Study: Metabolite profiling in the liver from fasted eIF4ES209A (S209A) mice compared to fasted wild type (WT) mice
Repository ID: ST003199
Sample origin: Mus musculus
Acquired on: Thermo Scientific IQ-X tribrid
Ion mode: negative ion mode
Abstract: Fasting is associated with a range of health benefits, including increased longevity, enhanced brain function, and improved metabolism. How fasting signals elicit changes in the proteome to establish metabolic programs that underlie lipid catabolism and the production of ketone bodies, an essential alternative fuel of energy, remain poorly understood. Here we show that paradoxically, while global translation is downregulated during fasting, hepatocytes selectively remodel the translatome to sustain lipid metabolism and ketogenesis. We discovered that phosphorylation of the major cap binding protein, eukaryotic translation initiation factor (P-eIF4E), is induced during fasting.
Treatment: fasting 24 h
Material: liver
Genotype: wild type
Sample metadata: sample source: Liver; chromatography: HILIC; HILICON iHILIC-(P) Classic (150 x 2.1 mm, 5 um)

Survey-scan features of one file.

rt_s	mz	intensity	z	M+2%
401	182.082	2.1e4	-	-
402	369.099	1.7e5	1	3
402	127.051	6.1e4	-	-
402	274.130	6.0e4	1	-
402	134.895	5.0e4	-	-
402	307.115	3.2e4	-	-
402	201.077	1.8e4	-	-
402	286.188	1.6e4	-	-
402	136.892	1.3e4	-	-
404	87.009	1.2e5	-	-
404	121.029	1.1e5	1	-
404	89.026	1.5e4	-	-
404	363.079	1.4e4	-	-
405	116.072	2.2e5	-	-
405	96.970	1.6e5	-	-
405	173.093	1.3e5	1	-
405	121.041	6.2e4	1	-
405	127.076	2.9e4	-	-
405	199.001	2.4e4	-	-
405	337.125	2.1e4	-	-
405	166.975	1.9e4	-	-
405	303.120	1.6e4	-	-
405	246.098	1.5e4	-	-
405	244.130	1.3e4	-	-
405	273.109	1.3e4	-	-
405	289.140	1.2e4	-	-
407	250.093	1.6e5	1	-
407	130.051	1.5e5	-	-
407	280.104	1.4e5	1	4
407	160.062	6.1e4	-	-
407	245.114	5.7e4	-	-
407	387.078	4.3e4	1	-
407	383.101	2.9e4	-	-
407	137.941	2.7e4	-	-
407	272.173	2.0e4	-	-
407	260.114	1.6e4	-	-
407	206.103	1.6e4	-	-
407	370.069	1.3e4	-	-
407	156.546	1.2e4	-	-
408	128.035	1.5e5	-	-
